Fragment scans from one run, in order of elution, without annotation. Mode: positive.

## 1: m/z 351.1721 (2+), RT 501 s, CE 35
69.070; I=6
70.040; I=53
127.035; I=83
128.038; I=6
141.014; I=5
148.075; I=5
175.584; I=17
188.592; I=15
194.592; I=12
203.092; I=6
273.619; I=10
274.120; I=5
308.135; I=64
308.637; I=29
314.135; I=6
338.160; I=6
342.166; I=100
342.668; I=60
344.145; I=5
351.172; I=28
392.207; I=10
546.230; I=5

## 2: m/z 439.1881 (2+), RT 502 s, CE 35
127.035; I=38
175.584; I=7
188.592; I=8
194.592; I=7
273.619; I=9
274.121; I=4
308.136; I=46
308.637; I=22
309.138; I=5
314.136; I=4
342.167; I=51
342.668; I=33
343.170; I=7
351.172; I=100
351.673; I=64
352.175; I=15
392.208; I=6
546.230; I=7

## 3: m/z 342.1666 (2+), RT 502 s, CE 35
69.070; I=8
70.040; I=63
85.028; I=29
119.073; I=5
127.035; I=100
128.038; I=7
141.014; I=6
148.075; I=7
175.584; I=17
188.592; I=15
194.592; I=13
203.092; I=7
215.092; I=5
273.619; I=14
307.650; I=5
308.135; I=74
308.637; I=30
314.135; I=8
338.160; I=6
342.166; I=84
344.145; I=6
392.207; I=9

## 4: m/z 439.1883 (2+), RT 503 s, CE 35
127.035; I=28
128.038; I=6
188.592; I=4
189.093; I=5
274.120; I=6
308.135; I=13
308.637; I=37
309.138; I=10
342.166; I=10
342.668; I=56
343.169; I=17
351.171; I=21
351.673; I=100
352.174; I=35
352.675; I=5
547.233; I=5

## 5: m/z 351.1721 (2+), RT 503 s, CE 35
69.070; I=5
70.040; I=46
127.035; I=71
128.038; I=17
141.014; I=5
175.584; I=9
176.085; I=9
188.592; I=7
189.093; I=9
194.591; I=5
195.093; I=8
203.092; I=5
274.120; I=8
308.135; I=7
308.637; I=57
309.138; I=9
314.637; I=5
342.668; I=100
343.169; I=20
392.207; I=4
393.210; I=7
547.233; I=5

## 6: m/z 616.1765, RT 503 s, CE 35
70.040; I=3
127.035; I=6
148.075; I=3
345.149; I=3
498.149; I=48
547.232; I=4
557.162; I=71
616.176; I=100

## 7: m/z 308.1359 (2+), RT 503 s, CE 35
70.040; I=63
119.073; I=6
127.035; I=100
128.038; I=5
136.075; I=5
141.014; I=6
148.075; I=8
175.584; I=16
188.592; I=13
190.122; I=4
194.592; I=12
203.092; I=11
205.108; I=4
215.092; I=5
273.619; I=21
274.120; I=7
308.135; I=99
337.153; I=6
338.160; I=9
344.145; I=4
392.207; I=12
546.230; I=5

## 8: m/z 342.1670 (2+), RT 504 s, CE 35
69.069; I=9
70.040; I=63
85.028; I=34
119.072; I=5
127.035; I=100
128.038; I=6
141.014; I=6
148.075; I=8
175.584; I=14
188.592; I=15
194.591; I=12
203.092; I=8
273.618; I=11
307.650; I=6
308.135; I=70
308.637; I=25
309.138; I=6
314.135; I=7
338.160; I=5
342.166; I=92
344.144; I=6
392.207; I=11

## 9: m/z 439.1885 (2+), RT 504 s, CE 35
127.035; I=30
128.038; I=10
175.095; I=5
178.282; I=11
178.291; I=42
189.092; I=5
308.134; I=6
308.637; I=25
309.138; I=30
309.639; I=8
314.635; I=5
315.139; I=7
342.166; I=7
342.668; I=20
343.169; I=54
343.671; I=14
351.171; I=20
351.673; I=36
352.174; I=100
352.676; I=23
547.233; I=5
548.233; I=5

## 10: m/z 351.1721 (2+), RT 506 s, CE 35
69.070; I=5
70.040; I=51
127.035; I=76
128.038; I=6
141.014; I=5
148.075; I=5
175.584; I=11
188.592; I=15
194.592; I=10
203.092; I=5
273.619; I=11
308.135; I=56
308.637; I=27
314.135; I=5
338.160; I=6
342.166; I=100
342.668; I=54
344.145; I=5
351.173; I=29
392.208; I=10
402.192; I=5
546.230; I=5

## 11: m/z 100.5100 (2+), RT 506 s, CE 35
42.034; I=7
43.018; I=59
55.054; I=7
58.028; I=4
59.060; I=14
60.044; I=100
178.292; I=7

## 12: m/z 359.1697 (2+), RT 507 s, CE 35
70.040; I=100
127.035; I=51
136.075; I=12
164.043; I=9
179.066; I=30
203.092; I=9
207.061; I=25
263.605; I=15
276.094; I=14
297.637; I=12
298.139; I=9
308.135; I=11
316.133; I=40
316.634; I=20
335.158; I=9
338.160; I=39
341.158; I=19
341.660; I=12
350.164; I=74
350.665; I=50
359.169; I=47
406.223; I=21

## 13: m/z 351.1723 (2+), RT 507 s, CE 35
69.070; I=5
70.040; I=48
127.035; I=72
128.038; I=5
148.075; I=6
175.584; I=15
188.592; I=13
194.592; I=11
203.092; I=5
273.618; I=11
307.650; I=5
308.135; I=57
308.637; I=18
309.138; I=4
314.135; I=6
338.160; I=6
342.166; I=100
342.668; I=33
343.169; I=9
344.145; I=5
351.174; I=38
392.207; I=8

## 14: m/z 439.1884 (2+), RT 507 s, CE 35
127.035; I=31
175.584; I=7
188.592; I=9
194.592; I=5
273.619; I=7
308.135; I=39
308.637; I=12
314.135; I=4
342.166; I=51
342.668; I=22
351.172; I=100
351.673; I=45
392.208; I=6
546.230; I=7

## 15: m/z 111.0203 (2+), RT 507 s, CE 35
42.034; I=21
43.018; I=13
55.054; I=6
75.935; I=8
79.498; I=16
88.004; I=12
88.503; I=100
97.009; I=4
97.508; I=5
100.011; I=20
115.964; I=8
116.962; I=45
134.972; I=5

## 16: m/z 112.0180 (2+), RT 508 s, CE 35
42.034; I=19
75.935; I=9
79.498; I=14
88.503; I=100
89.005; I=5
97.508; I=7
100.011; I=22
116.961; I=48
134.972; I=6

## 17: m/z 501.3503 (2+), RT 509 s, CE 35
87.044; I=15
89.059; I=100
101.059; I=15
103.075; I=32
131.070; I=4
133.086; I=55
147.101; I=28
149.597; I=5
149.607; I=11
149.617; I=13
149.627; I=8
177.112; I=11
191.127; I=14
205.143; I=5
220.148; I=5
235.154; I=6
249.169; I=7
293.196; I=5
492.838; I=4

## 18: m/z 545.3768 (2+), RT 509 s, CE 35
86.096; I=6
87.044; I=15
89.059; I=100
101.059; I=13
103.075; I=25
104.107; I=44
105.110; I=9
133.085; I=69
146.981; I=10
147.101; I=20
177.112; I=14
178.284; I=7
178.294; I=5
184.073; I=18
191.127; I=14
205.143; I=6
235.154; I=5
249.169; I=5
340.293; I=5
485.263; I=6
486.266; I=49
536.862; I=10

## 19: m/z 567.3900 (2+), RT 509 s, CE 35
87.044; I=16
89.059; I=100
101.059; I=13
103.075; I=22
129.091; I=4
133.085; I=62
147.101; I=23
177.112; I=15
191.127; I=17
235.154; I=5
558.876; I=9

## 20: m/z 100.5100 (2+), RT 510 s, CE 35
42.034; I=9
43.018; I=58
44.013; I=5
55.054; I=9
59.060; I=13
60.044; I=100
178.287; I=5

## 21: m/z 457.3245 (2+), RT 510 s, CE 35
87.044; I=14
89.060; I=100
101.060; I=18
103.075; I=36
115.075; I=5
117.091; I=4
123.081; I=4
131.070; I=5
133.086; I=61
134.089; I=4
147.102; I=34
177.112; I=12
178.290; I=12
191.128; I=18
198.135; I=5
205.143; I=9
220.149; I=4
249.170; I=8

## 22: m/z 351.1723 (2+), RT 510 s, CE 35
69.070; I=6
70.040; I=48
123.080; I=7
127.035; I=81
128.038; I=6
148.075; I=6
149.597; I=12
149.606; I=19
149.617; I=24
149.626; I=15
175.584; I=19
188.592; I=11
194.592; I=10
273.618; I=14
291.157; I=7
293.137; I=8
308.135; I=55
308.637; I=34
342.166; I=100
342.668; I=57
351.176; I=83
392.209; I=10

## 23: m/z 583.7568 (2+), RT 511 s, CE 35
297.123; I=100
298.126; I=17
299.139; I=8

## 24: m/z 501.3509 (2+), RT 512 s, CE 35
87.044; I=18
89.059; I=100
101.059; I=14
103.075; I=18
115.075; I=4
117.091; I=5
133.086; I=63
134.089; I=5
147.101; I=18
177.112; I=16
191.127; I=15
205.143; I=5
235.153; I=9
249.169; I=5

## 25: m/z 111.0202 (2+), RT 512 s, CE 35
42.034; I=20
43.018; I=10
75.935; I=9
79.498; I=7
88.004; I=8
88.503; I=100
97.009; I=4
97.508; I=10
100.011; I=20
115.964; I=5
116.962; I=46
134.972; I=5

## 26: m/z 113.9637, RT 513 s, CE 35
40.987; I=8
42.034; I=14
44.049; I=4
58.998; I=6
62.024; I=12
71.029; I=100
80.034; I=17
82.013; I=9

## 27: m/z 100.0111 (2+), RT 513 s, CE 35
41.038; I=24
42.034; I=23
43.018; I=78
44.013; I=78
44.021; I=21
44.049; I=31
55.018; I=47
55.054; I=100
56.049; I=22
57.070; I=20
58.028; I=70
58.065; I=23
69.033; I=38
70.065; I=21
72.044; I=47
72.080; I=32
74.130; I=21
77.041; I=26
82.065; I=36
83.012; I=22
83.085; I=26
178.291; I=29

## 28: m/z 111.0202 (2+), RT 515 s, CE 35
42.034; I=27
43.018; I=12
55.054; I=5
75.935; I=10
88.503; I=100
97.009; I=10
97.508; I=35
100.011; I=52
115.964; I=7
116.962; I=49
134.972; I=20
157.988; I=6

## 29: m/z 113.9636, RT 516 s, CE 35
40.987; I=7
41.038; I=4
42.034; I=15
44.049; I=5
58.998; I=6
62.024; I=12
71.029; I=100
80.034; I=16
82.013; I=10
100.024; I=4

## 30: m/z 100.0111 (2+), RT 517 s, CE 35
41.038; I=17
42.034; I=15
43.018; I=100
44.013; I=53
44.049; I=20
55.018; I=31
55.054; I=67
56.049; I=30
58.028; I=44
58.065; I=28
68.994; I=15
69.033; I=13
72.044; I=24
72.081; I=24
79.054; I=16
81.070; I=14
82.028; I=16
82.065; I=18
83.013; I=22
83.085; I=18
110.834; I=13
178.288; I=44

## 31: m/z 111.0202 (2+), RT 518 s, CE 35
42.034; I=19
43.018; I=7
75.935; I=7
79.498; I=11
88.004; I=8
88.503; I=100
97.508; I=6
100.011; I=21
115.964; I=4
116.961; I=43
134.972; I=6

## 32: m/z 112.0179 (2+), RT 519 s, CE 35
42.034; I=17
75.935; I=10
79.498; I=5
88.503; I=100
89.005; I=4
93.946; I=4
97.508; I=11
100.011; I=21
116.962; I=49
134.972; I=6

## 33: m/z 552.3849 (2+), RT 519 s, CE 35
87.044; I=14
89.059; I=100
101.059; I=14
103.075; I=31
104.107; I=5
131.106; I=4
133.086; I=56
147.101; I=28
161.117; I=5
177.112; I=11
178.288; I=16
184.073; I=8
191.128; I=17
205.143; I=8
235.154; I=7
249.169; I=8
543.872; I=6

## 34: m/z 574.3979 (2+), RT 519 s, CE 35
87.044; I=12
89.059; I=100
101.059; I=9
101.096; I=6
103.075; I=18
117.091; I=7
131.106; I=4
133.086; I=45
145.122; I=14
147.101; I=19
177.112; I=10
178.291; I=11
189.148; I=9
191.127; I=11
205.143; I=4
249.169; I=4
557.388; I=10
565.884; I=4

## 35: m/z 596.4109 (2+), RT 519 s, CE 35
87.044; I=14
89.059; I=100
101.059; I=12
103.075; I=22
104.107; I=16
129.091; I=6
133.085; I=94
147.101; I=39
149.589; I=8
149.597; I=13
149.607; I=27
149.618; I=28
149.627; I=19
149.636; I=8
149.645; I=8
177.112; I=23
178.285; I=8
191.127; I=23
249.169; I=7
300.999; I=7
587.894; I=9
596.411; I=9

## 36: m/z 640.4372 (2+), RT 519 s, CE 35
89.059; I=85
101.059; I=16
103.075; I=18
117.091; I=8
129.090; I=10
131.106; I=7
133.085; I=100
143.520; I=5
145.085; I=7
147.101; I=23
162.452; I=6
175.097; I=6
177.112; I=21
178.287; I=54
191.127; I=17
192.750; I=5
205.143; I=6
235.154; I=11
631.926; I=8
640.436; I=19
643.868; I=6
874.586; I=6

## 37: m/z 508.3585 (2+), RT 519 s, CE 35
86.096; I=5
87.044; I=14
89.059; I=100
101.059; I=18
103.075; I=35
104.107; I=23
131.070; I=6
133.085; I=53
147.101; I=39
149.096; I=8
149.597; I=6
149.607; I=12
149.617; I=12
149.627; I=9
161.117; I=7
177.112; I=11
184.073; I=19
191.127; I=18
205.143; I=13
249.169; I=10
293.196; I=5
499.844; I=5

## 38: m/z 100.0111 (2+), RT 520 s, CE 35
41.038; I=20
43.018; I=100
44.013; I=37
44.021; I=19
44.049; I=19
50.726; I=17
55.018; I=31
55.054; I=64
56.049; I=15
58.028; I=63
58.065; I=21
68.994; I=13
69.033; I=15
71.049; I=14
72.044; I=23
72.081; I=25
79.594; I=14
82.065; I=26
83.085; I=16
178.283; I=41
178.293; I=42
192.193; I=14

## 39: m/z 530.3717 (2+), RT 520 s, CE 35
87.044; I=11
89.059; I=100
101.059; I=10
101.096; I=10
103.075; I=19
117.091; I=5
131.106; I=7
133.085; I=39
145.122; I=28
147.101; I=20
177.112; I=8
178.291; I=5
189.148; I=10
191.127; I=10
205.143; I=6
235.154; I=4
249.169; I=5
513.363; I=22

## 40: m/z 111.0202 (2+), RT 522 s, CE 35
42.034; I=20
43.018; I=8
75.935; I=8
79.497; I=4
88.004; I=4
88.503; I=100
97.508; I=13
100.011; I=26
115.964; I=5
116.962; I=44
134.972; I=7

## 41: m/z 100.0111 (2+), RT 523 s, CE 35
40.014; I=9
41.038; I=11
43.018; I=100
44.013; I=25
44.021; I=9
50.726; I=13
53.038; I=11
55.018; I=23
55.054; I=56
56.049; I=12
57.070; I=9
58.028; I=32
58.065; I=16
68.994; I=14
69.033; I=11
72.044; I=18
72.081; I=16
77.042; I=15
81.070; I=11
82.065; I=10
156.474; I=9
178.287; I=51

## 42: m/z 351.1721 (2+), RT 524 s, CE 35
69.070; I=6
70.040; I=53
127.035; I=83
128.038; I=6
141.014; I=5
148.075; I=5
175.584; I=16
188.592; I=14
194.592; I=12
203.092; I=7
273.619; I=11
274.120; I=4
308.135; I=66
308.637; I=29
314.135; I=6
338.160; I=6
342.166; I=100
342.668; I=61
344.145; I=5
351.172; I=27
392.208; I=9
546.230; I=5

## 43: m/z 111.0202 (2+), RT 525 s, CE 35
42.034; I=30
43.018; I=8
75.935; I=11
88.503; I=100
97.009; I=7
97.508; I=42
100.011; I=65
115.964; I=6
116.962; I=54
134.972; I=26
157.988; I=8

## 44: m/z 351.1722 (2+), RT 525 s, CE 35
70.040; I=41
127.035; I=58
128.038; I=13
175.584; I=8
176.085; I=8
188.592; I=6
189.093; I=7
195.093; I=7
274.120; I=9
308.135; I=9
308.637; I=53
309.138; I=10
314.637; I=6
342.668; I=100
343.169; I=20
343.670; I=4
393.211; I=5

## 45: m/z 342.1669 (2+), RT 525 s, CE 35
69.070; I=8
70.040; I=60
127.035; I=100
128.038; I=6
141.014; I=7
148.075; I=6
175.584; I=15
188.592; I=15
194.592; I=12
203.092; I=8
215.092; I=5
273.619; I=11
307.650; I=5
308.135; I=74
308.637; I=31
314.135; I=8
338.161; I=7
342.166; I=86
344.145; I=5
392.207; I=9
406.222; I=4
546.230; I=4

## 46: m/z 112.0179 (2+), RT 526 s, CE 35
42.034; I=19
75.935; I=10
88.503; I=100
89.005; I=5
97.508; I=15
100.011; I=28
116.961; I=49
134.972; I=9

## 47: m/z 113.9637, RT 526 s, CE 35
40.987; I=9
41.038; I=5
42.034; I=15
44.049; I=5
58.998; I=7
62.024; I=12
71.029; I=100
80.034; I=19
82.013; I=10
100.024; I=4

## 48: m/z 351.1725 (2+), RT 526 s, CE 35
69.070; I=4
70.040; I=38
127.035; I=47
128.038; I=18
176.085; I=6
178.287; I=8
189.093; I=5
189.595; I=4
195.093; I=4
274.622; I=5
308.636; I=16
309.138; I=49
309.639; I=4
315.138; I=5
343.169; I=100
343.670; I=11
393.209; I=5

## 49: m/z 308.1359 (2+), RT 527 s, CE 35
70.040; I=55
119.073; I=5
127.035; I=100
128.038; I=6
141.014; I=5
148.075; I=5
157.537; I=6
174.091; I=4
175.584; I=15
188.592; I=13
194.592; I=14
202.895; I=4
203.092; I=9
205.108; I=4
215.092; I=6
267.646; I=6
273.619; I=17
274.120; I=6
308.135; I=81
338.160; I=8
392.208; I=12

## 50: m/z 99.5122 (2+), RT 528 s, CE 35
41.039; I=8
42.034; I=11
43.018; I=61
44.013; I=19
44.021; I=10
44.049; I=10
48.722; I=8
50.725; I=15
55.018; I=16
55.054; I=49
56.049; I=11
58.029; I=24
58.065; I=12
60.362; I=7
66.639; I=7
72.044; I=21
72.080; I=15
79.054; I=7
82.065; I=15
83.085; I=9
117.509; I=8
178.290; I=100

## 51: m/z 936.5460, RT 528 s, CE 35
82.880; I=27
82.895; I=27
84.044; I=43
84.080; I=86
86.096; I=89
110.071; I=68
120.081; I=54
129.102; I=100
136.076; I=35
176.161; I=29
184.074; I=36
193.046; I=29
249.797; I=34
282.889; I=30
306.673; I=35
311.790; I=28
408.964; I=31
432.321; I=32
440.301; I=36
456.883; I=29
535.129; I=29

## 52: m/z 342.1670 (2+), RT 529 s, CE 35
69.070; I=6
70.040; I=65
127.035; I=100
128.038; I=7
136.075; I=5
141.014; I=6
148.075; I=7
175.584; I=15
176.086; I=6
188.592; I=12
194.592; I=10
203.092; I=9
273.619; I=13
274.120; I=5
308.135; I=79
308.637; I=30
314.136; I=7
338.160; I=8
342.166; I=79
392.208; I=9
406.223; I=6
546.231; I=5

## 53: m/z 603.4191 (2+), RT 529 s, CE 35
87.044; I=18
89.059; I=100
101.059; I=17
103.075; I=28
129.091; I=8
131.070; I=8
133.085; I=81
147.101; I=45
149.589; I=7
149.598; I=15
149.608; I=26
149.618; I=27
149.628; I=17
149.637; I=7
149.646; I=8
161.117; I=7
177.112; I=22
178.287; I=7
191.127; I=22
205.143; I=8
235.153; I=10
249.169; I=9

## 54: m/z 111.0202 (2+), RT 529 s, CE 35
42.034; I=30
43.018; I=8
75.935; I=12
79.497; I=4
88.503; I=100
93.946; I=5
97.009; I=6
97.508; I=43
100.011; I=72
115.964; I=5
116.961; I=58
134.972; I=27
157.988; I=9
178.289; I=6

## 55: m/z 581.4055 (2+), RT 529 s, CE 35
87.044; I=16
89.059; I=100
101.059; I=26
103.075; I=36
104.107; I=8
117.055; I=6
131.070; I=6
133.085; I=87
147.101; I=47
161.116; I=11
177.112; I=17
178.284; I=18
178.294; I=9
191.127; I=30
198.135; I=7
205.143; I=19
235.153; I=10
249.169; I=12
307.212; I=6
351.235; I=6
521.309; I=7
572.894; I=10

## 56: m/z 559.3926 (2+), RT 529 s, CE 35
87.044; I=17
89.059; I=100
101.059; I=18
103.039; I=5
103.075; I=33
117.091; I=5
129.091; I=5
131.070; I=4
133.085; I=51
147.101; I=32
149.591; I=4
149.600; I=8
149.610; I=13
149.620; I=11
149.630; I=6
161.117; I=4
177.112; I=12
191.127; I=16
205.143; I=10
235.153; I=5
249.169; I=7
550.877; I=6

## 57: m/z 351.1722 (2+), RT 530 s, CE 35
69.070; I=6
70.040; I=54
127.035; I=80
128.038; I=5
148.075; I=4
175.584; I=12
188.592; I=11
194.591; I=8
203.092; I=6
273.619; I=8
274.121; I=4
308.135; I=62
308.637; I=28
314.135; I=4
338.160; I=6
342.166; I=100
342.667; I=55
344.145; I=5
351.172; I=36
370.160; I=4
392.207; I=9
546.230; I=6

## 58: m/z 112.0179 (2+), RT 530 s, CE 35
42.034; I=19
75.935; I=10
88.503; I=100
89.005; I=4
97.508; I=15
100.011; I=26
116.962; I=48
134.972; I=9

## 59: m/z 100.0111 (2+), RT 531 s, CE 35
41.038; I=18
42.034; I=15
43.018; I=100
44.013; I=31
44.021; I=14
44.049; I=22
50.726; I=14
55.018; I=26
55.054; I=67
56.049; I=13
57.057; I=11
58.029; I=54
58.065; I=29
68.995; I=17
69.033; I=13
72.044; I=34
72.080; I=27
77.041; I=15
82.065; I=17
83.013; I=18
83.085; I=12
178.289; I=26

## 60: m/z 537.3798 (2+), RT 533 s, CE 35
86.096; I=4
87.044; I=17
89.059; I=100
101.059; I=20
103.075; I=28
104.107; I=24
115.075; I=4
117.054; I=5
117.091; I=4
123.080; I=5
131.070; I=6
133.085; I=68
147.101; I=30
161.117; I=7
177.112; I=12
178.290; I=20
184.073; I=27
191.127; I=21
205.143; I=13
235.154; I=7
249.168; I=7
293.195; I=4

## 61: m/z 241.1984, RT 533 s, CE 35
75.026; I=100
93.036; I=75
116.052; I=6

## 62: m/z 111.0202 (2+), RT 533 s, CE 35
42.034; I=20
43.018; I=6
75.935; I=9
88.503; I=100
97.508; I=15
100.011; I=29
116.962; I=48
134.972; I=9

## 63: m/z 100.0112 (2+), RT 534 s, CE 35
41.038; I=18
42.034; I=31
43.018; I=88
44.013; I=33
44.021; I=24
44.049; I=19
48.881; I=16
50.725; I=21
52.371; I=15
55.018; I=47
55.054; I=100
56.049; I=26
58.028; I=61
58.065; I=21
69.033; I=24
72.044; I=28
72.081; I=28
82.028; I=23
82.065; I=26
83.012; I=22
83.085; I=25
178.287; I=36

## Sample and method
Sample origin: Homo sapiens
MS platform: Thermo Orbitrap Fusion Lumos Tribrid
Clinical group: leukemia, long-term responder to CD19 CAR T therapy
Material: bone marrow serum
Treatment: CD19 CAR T cell therapy
Time: day 28 after CAR T infusion
Method: reversed-phase positive
Sample: outcome: Long-term responders
Study: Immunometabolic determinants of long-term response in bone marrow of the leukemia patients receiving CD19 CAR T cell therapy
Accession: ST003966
